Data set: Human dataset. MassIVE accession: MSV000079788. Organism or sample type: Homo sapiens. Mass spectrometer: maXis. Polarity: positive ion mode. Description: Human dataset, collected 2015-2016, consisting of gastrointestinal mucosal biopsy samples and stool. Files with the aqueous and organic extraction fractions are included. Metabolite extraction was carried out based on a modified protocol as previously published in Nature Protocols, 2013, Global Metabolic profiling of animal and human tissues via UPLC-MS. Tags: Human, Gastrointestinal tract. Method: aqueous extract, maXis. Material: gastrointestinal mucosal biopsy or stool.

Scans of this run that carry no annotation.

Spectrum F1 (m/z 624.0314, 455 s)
{(622.0284, 1000) (558.0158, 42) (540.0051, 132) (477.9896, 54) (455.9883, 30)}

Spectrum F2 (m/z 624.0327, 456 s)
{(622.0292, 1000) (558.0147, 44) (540.0059, 147) (477.9892, 43) (475.9917, 32) (393.9717, 33)}

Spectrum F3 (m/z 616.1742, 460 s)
{(616.1749, 1000) (614.1784, 62) (558.1661, 160) (557.1623, 401) (556.1698, 71) (555.1581, 61) (511.7249, 42) (498.1459, 50) (496.1732, 48) (378.1121, 44) (364.9661, 36) (363.8302, 36) (284.9160, 35) (284.8421, 35)}

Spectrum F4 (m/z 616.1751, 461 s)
{(616.1735, 1000) (614.1649, 68) (558.1632, 133) (557.1630, 373) (557.0657, 37) (509.4089, 39) (498.1470, 57) (489.0615, 41) (479.1043, 39) (459.7869, 38) (453.4128, 41) (453.0482, 35) (358.6743, 36) (354.8176, 48)}

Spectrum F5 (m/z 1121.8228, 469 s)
{(1020.5751, 441) (907.4794, 885) (794.3987, 489) (631.3384, 489) (326.1710, 719) (315.1275, 506) (314.1154, 461) (244.0943, 536) (211.1403, 446) (204.1339, 629) (183.1509, 559) (173.0720, 524) (136.0741, 461) (120.0805, 1000)}

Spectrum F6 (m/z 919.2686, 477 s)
{(794.3973, 351) (433.1717, 392) (429.1921, 316) (407.1574, 331) (355.2280, 329) (326.1738, 442) (315.1295, 483) (313.1820, 329) (183.1495, 448) (171.1116, 316) (157.1290, 413) (136.0773, 656) (129.1006, 796) (120.0802, 1000)}

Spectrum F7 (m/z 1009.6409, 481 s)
{(907.4927, 545) (795.4058, 522) (794.4121, 614) (741.3276, 373) (346.1713, 425) (326.1697, 527) (315.1250, 384) (263.1375, 412) (244.0950, 634) (242.1521, 389) (215.1373, 604) (183.1476, 731) (136.0726, 785) (120.0802, 1000)}

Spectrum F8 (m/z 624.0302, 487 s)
{(624.0327, 34) (622.0287, 1000) (558.0162, 49) (540.0043, 110) (477.9898, 56) (393.9670, 31)}

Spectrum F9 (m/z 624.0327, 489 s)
{(622.0280, 1000) (558.0165, 56) (540.0048, 125) (477.9887, 55) (475.9912, 32) (393.9704, 34)}

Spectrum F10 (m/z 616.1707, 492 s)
{(616.1697, 1000) (614.1949, 92) (601.3218, 68) (558.1679, 69) (557.1606, 402) (556.1750, 118) (555.1681, 120) (512.4501, 68) (505.3699, 93) (498.1431, 106) (432.2768, 68) (427.2516, 77) (298.0100, 70) (136.0777, 68)}

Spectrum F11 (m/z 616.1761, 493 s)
{(616.1727, 1000) (614.1785, 165) (592.9761, 85) (558.1618, 145) (557.1645, 294) (554.0942, 96) (517.9067, 78) (517.7482, 90) (464.3047, 71) (442.5072, 77) (433.7716, 97) (401.8037, 71) (232.9324, 98) (136.9171, 76)}

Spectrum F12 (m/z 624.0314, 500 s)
{(624.0312, 32) (622.0289, 1000) (558.0175, 43) (540.0049, 139) (477.9893, 51) (475.9934, 38)}

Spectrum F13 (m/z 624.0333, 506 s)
{(622.0298, 1000) (558.0153, 37) (540.0047, 138) (477.9891, 41) (393.9708, 31)}

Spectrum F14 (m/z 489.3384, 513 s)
{(489.3364, 1000) (436.9447, 82) (383.2458, 79) (382.7979, 79) (359.8215, 83) (336.9385, 92) (333.0591, 83) (325.8310, 86) (322.0805, 77) (321.9805, 79) (304.8899, 91) (230.9053, 81) (133.9849, 76) (126.9654, 79)}

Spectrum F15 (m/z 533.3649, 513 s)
{(533.3665, 1000) (461.7058, 92) (441.9720, 108) (431.6814, 99) (425.9858, 94) (412.0091, 102) (368.3008, 102) (338.9580, 91) (337.2637, 106) (324.8904, 103) (244.8983, 108) (241.9020, 94) (223.8856, 91) (146.9943, 105)}

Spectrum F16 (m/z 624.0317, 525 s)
{(622.0292, 1000) (558.0121, 38) (540.0051, 125) (477.9879, 44) (475.9950, 37)}

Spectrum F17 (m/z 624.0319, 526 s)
{(622.0286, 1000) (558.0157, 40) (540.0052, 139) (477.9902, 46) (475.9945, 31) (393.9713, 40)}

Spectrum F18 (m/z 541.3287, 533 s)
{(504.2698, 70) (486.2673, 164) (485.2607, 1000) (475.2210, 102) (340.2948, 109) (339.2894, 291) (339.2256, 92) (334.9646, 109) (264.0837, 67) (251.9494, 68) (247.2488, 101) (184.0740, 187) (146.9817, 274) (104.1070, 342)}

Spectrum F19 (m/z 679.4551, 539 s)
{(679.4597, 1000) (667.3537, 110) (666.1255, 129) (622.0193, 130) (583.5106, 98) (557.8108, 107) (494.4413, 107) (418.7581, 98) (383.6896, 132) (371.2050, 98) (150.0517, 101) (150.0200, 98) (145.0596, 110) (104.1028, 101)}

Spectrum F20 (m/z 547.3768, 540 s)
{(547.3790, 1000) (489.8187, 50) (487.2741, 55) (486.2604, 53) (485.2627, 98) (459.2086, 75) (401.0421, 53) (397.8282, 48) (331.9482, 48) (320.7849, 51) (316.0581, 54) (184.0710, 176) (125.0062, 53) (104.1063, 77)}

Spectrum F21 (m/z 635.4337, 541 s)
{(635.4285, 1000) (592.9228, 149) (537.7174, 105) (521.6772, 123) (469.9697, 105) (452.7135, 112) (423.7864, 105) (406.0676, 121) (383.6506, 114) (347.9347, 125) (231.1165, 111) (184.0736, 183) (158.0370, 105) (104.1053, 109)}

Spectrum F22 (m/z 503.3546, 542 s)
{(503.3523, 1000) (459.2454, 157) (402.8020, 44) (365.3147, 66) (346.0995, 43) (339.2854, 50) (289.1204, 43) (274.1389, 38) (267.0643, 38) (263.1046, 40) (225.9957, 42) (222.1437, 39) (197.9844, 48) (106.0663, 38)}

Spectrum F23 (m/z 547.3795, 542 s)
{(547.3796, 1000) (502.2605, 153) (486.2501, 106) (485.2671, 99) (459.2164, 179) (441.2012, 88) (433.2081, 76) (346.4291, 67) (340.2964, 69) (330.9808, 78) (280.2589, 71) (218.7691, 65) (184.0727, 216) (161.9742, 67)}

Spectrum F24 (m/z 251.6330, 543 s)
{(249.0271, 132) (238.1032, 109) (220.9469, 138) (190.9602, 109) (188.8757, 121) (186.9099, 128) (175.9522, 125) (174.9607, 113) (172.9049, 113) (165.9163, 138) (154.9409, 294) (136.9311, 807) (118.9216, 1000) (94.9411, 132)}

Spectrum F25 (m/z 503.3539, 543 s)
{(503.3547, 1000) (459.2502, 95) (441.7079, 78) (423.1884, 88) (348.7781, 67) (339.2893, 126) (307.9552, 81) (299.1171, 65) (285.9986, 66) (265.9888, 65) (226.9751, 69) (184.0719, 101) (110.9692, 73) (95.0847, 63)}

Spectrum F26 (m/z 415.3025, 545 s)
{(415.3027, 1000) (333.1396, 104) (328.9059, 63) (313.2148, 78) (284.8925, 66) (272.8620, 62) (251.1694, 71) (238.2475, 61) (235.0972, 67) (222.8569, 61) (180.9735, 71) (158.0321, 63) (147.0271, 69) (136.9231, 115)}

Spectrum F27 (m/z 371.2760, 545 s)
{(371.2761, 1000) (352.9421, 73) (335.9654, 73) (313.9416, 78) (290.9984, 76) (290.9372, 72) (259.8929, 92) (258.8544, 75) (249.9727, 86) (237.9161, 77) (219.9040, 105) (192.9594, 71) (139.0539, 85) (100.9660, 115)}

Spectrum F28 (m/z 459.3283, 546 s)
{(459.3277, 1000) (356.0672, 118) (342.8860, 112) (339.2311, 91) (332.8664, 89) (325.7733, 105) (314.9977, 97) (289.9536, 96) (284.8870, 86) (275.0163, 94) (259.1139, 94) (250.9302, 93) (192.9539, 85) (156.8957, 115)}

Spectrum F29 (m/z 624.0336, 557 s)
{(622.0284, 1000) (558.0150, 42) (540.0060, 148) (477.9906, 60) (475.9938, 45) (455.9841, 31)}

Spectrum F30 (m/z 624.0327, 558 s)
{(622.0280, 1000) (558.0169, 33) (540.0043, 119) (477.9879, 49) (393.9695, 43)}

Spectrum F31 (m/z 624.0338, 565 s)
{(622.0281, 1000) (558.0166, 53) (540.0056, 124) (477.9895, 58) (475.9927, 38) (393.9681, 40)}

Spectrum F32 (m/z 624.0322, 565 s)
{(622.0289, 1000) (558.0197, 49) (540.0056, 159) (477.9885, 61) (475.9949, 31)}

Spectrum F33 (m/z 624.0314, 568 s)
{(622.0291, 1000) (558.0148, 42) (540.0057, 140) (477.9875, 56) (455.9854, 34) (393.9707, 35)}

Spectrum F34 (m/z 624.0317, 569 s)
{(622.0289, 1000) (558.0159, 47) (540.0050, 121) (477.9880, 55) (475.9926, 33) (393.9711, 36)}

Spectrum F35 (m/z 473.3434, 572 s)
{(473.3455, 1000) (423.1518, 95) (414.8779, 105) (401.9116, 94) (377.1955, 111) (373.3171, 98) (342.8565, 136) (335.4020, 122) (328.3791, 101) (327.7051, 108) (291.1002, 92) (255.8883, 95) (202.0573, 98) (73.0468, 136)}

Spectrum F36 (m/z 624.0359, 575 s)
{(624.0322, 33) (622.0284, 1000) (558.0167, 48) (540.0052, 103) (477.9888, 75)}

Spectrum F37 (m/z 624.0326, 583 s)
{(624.0332, 34) (622.0295, 1000) (558.0151, 39) (540.0053, 138) (477.9892, 61) (455.9882, 39) (413.9744, 31)}

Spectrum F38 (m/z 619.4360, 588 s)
{(619.4398, 122) (558.0189, 472) (541.0103, 87) (540.0071, 1000) (477.9891, 335) (475.9960, 245) (455.9874, 277) (415.9719, 194) (413.9785, 148) (393.9727, 244) (353.9543, 98) (331.9547, 150) (311.9449, 76) (289.9446, 107)}

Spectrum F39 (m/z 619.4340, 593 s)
{(619.4354, 208) (558.0165, 327) (541.0059, 176) (540.0072, 1000) (477.9883, 464) (475.9925, 290) (455.9868, 214) (415.9719, 306) (413.9772, 350) (393.9704, 303) (351.9611, 139) (331.9539, 184) (291.9399, 105) (269.9356, 114)}

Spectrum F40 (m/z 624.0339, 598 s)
{(624.0292, 41) (622.0289, 1000) (558.0192, 45) (540.0056, 146) (477.9920, 50) (475.9968, 36) (393.9715, 38)}

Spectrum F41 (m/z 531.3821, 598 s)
{(531.3862, 1000) (476.2165, 100) (433.2085, 118) (391.4554, 93) (352.3555, 112) (342.0869, 104) (317.2979, 94) (287.8632, 115) (253.0723, 102) (247.8690, 97) (206.8810, 90) (204.8878, 93) (126.9138, 100) (116.0023, 90)}

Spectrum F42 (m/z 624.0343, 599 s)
{(622.0282, 1000) (558.0130, 50) (540.0049, 123) (477.9874, 50) (475.9920, 32) (455.9857, 35) (393.9700, 36)}

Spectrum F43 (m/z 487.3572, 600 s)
{(487.3570, 1000) (424.9263, 95) (411.2536, 82) (370.8026, 87) (365.8217, 73) (364.8178, 81) (349.1833, 77) (337.8850, 99) (313.2833, 72) (310.1385, 75) (216.9684, 87) (157.0029, 76) (150.9422, 132) (127.9720, 83)}

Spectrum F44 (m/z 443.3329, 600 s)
{(443.3341, 1000) (400.1818, 111) (399.8594, 117) (334.7717, 104) (322.2374, 109) (299.8405, 135) (298.0374, 109) (271.9423, 111) (258.8351, 108) (217.0359, 108) (186.9470, 101) (147.0126, 99) (109.0966, 108) (105.0725, 108)}

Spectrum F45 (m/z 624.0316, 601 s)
{(622.0286, 1000) (558.0116, 46) (540.0051, 125) (477.9889, 52) (475.9949, 31)}

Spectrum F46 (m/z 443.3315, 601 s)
{(443.3329, 1000) (383.3429, 77) (362.0406, 84) (326.8517, 102) (294.3588, 90) (293.1343, 90) (290.8014, 80) (278.8947, 81) (278.0876, 93) (253.9468, 78) (224.9558, 84) (183.0060, 80) (175.9065, 77) (110.9735, 82)}

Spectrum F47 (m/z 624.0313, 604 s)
{(622.0286, 1000) (558.0189, 33) (540.0049, 109) (477.9906, 44) (393.9717, 34)}

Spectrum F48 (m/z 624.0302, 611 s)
{(624.0342, 30) (622.0298, 1000) (558.0172, 54) (540.0057, 123) (477.9900, 46)}

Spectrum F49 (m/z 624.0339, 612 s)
{(624.0334, 37) (622.0293, 1000) (558.0137, 45) (540.0073, 158) (477.9916, 74) (475.9923, 37) (455.9877, 32) (415.9714, 33) (393.9711, 40)}

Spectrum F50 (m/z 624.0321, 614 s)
{(622.0285, 1000) (558.0162, 58) (540.0049, 159) (477.9882, 47) (475.9981, 30)}

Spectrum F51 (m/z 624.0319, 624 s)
{(624.0312, 33) (622.0287, 1000) (558.0182, 46) (540.0062, 135) (477.9907, 50) (475.9906, 39) (393.9689, 32)}

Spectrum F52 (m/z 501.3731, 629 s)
{(501.3715, 1000) (464.0647, 90) (436.2664, 94) (413.0394, 101) (408.9845, 87) (403.8049, 83) (391.0261, 87) (352.3739, 84) (337.3474, 90) (327.9716, 93) (316.3200, 97) (314.2068, 88) (162.9230, 82) (99.0830, 80)}

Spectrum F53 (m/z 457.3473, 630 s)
{(457.3481, 1000) (441.7669, 110) (367.9189, 122) (348.8042, 124) (342.3122, 158) (333.1498, 110) (330.9521, 126) (304.9419, 107) (292.9164, 107) (234.8227, 110) (184.1062, 108) (172.9338, 116) (169.2037, 134) (139.9943, 130)}

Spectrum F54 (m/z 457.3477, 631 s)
{(457.3489, 1000) (378.8210, 90) (366.7747, 77) (358.7427, 72) (343.0559, 93) (313.2016, 137) (296.1880, 71) (256.1146, 77) (229.8781, 80) (221.9246, 80) (181.0514, 78) (152.0503, 73) (127.9654, 72) (115.0014, 75)}

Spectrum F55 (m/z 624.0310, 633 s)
{(622.0294, 1000) (558.0154, 49) (540.0064, 127) (477.9903, 46) (455.9886, 34) (393.9706, 30)}

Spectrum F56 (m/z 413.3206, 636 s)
{(413.3203, 1000) (410.7213, 98) (376.3284, 197) (345.7926, 86) (323.8211, 97) (315.2204, 92) (287.3501, 109) (283.0514, 98) (232.8749, 91) (230.8172, 174) (208.8839, 125) (189.0920, 123) (162.9459, 91) (116.9194, 92)}

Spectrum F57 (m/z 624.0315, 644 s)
{(624.0321, 31) (622.0298, 1000) (558.0165, 47) (540.0056, 141) (477.9886, 46) (475.9941, 36) (455.9872, 33) (393.9699, 35)}

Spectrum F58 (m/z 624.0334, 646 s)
{(622.0292, 1000) (558.0144, 58) (540.0038, 164) (477.9857, 61) (475.9937, 31) (455.9877, 39) (415.9725, 34) (393.9740, 36)}

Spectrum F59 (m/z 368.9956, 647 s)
{(367.1931, 1000) (360.8417, 155) (281.1878, 160) (271.9229, 162) (265.1395, 150) (254.9312, 160) (230.8612, 185) (201.0574, 157) (191.0432, 232) (181.0030, 172) (173.0282, 172) (166.9983, 157) (166.1064, 170) (98.9722, 177)}

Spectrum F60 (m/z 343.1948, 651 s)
{(343.1939, 1000) (337.2079, 101) (319.1920, 91) (273.1122, 67) (268.0999, 60) (245.0844, 67) (213.0974, 61) (211.0623, 64) (207.0701, 59) (203.1510, 58) (171.0321, 74) (153.0223, 106) (147.0465, 63) (145.0359, 59)}
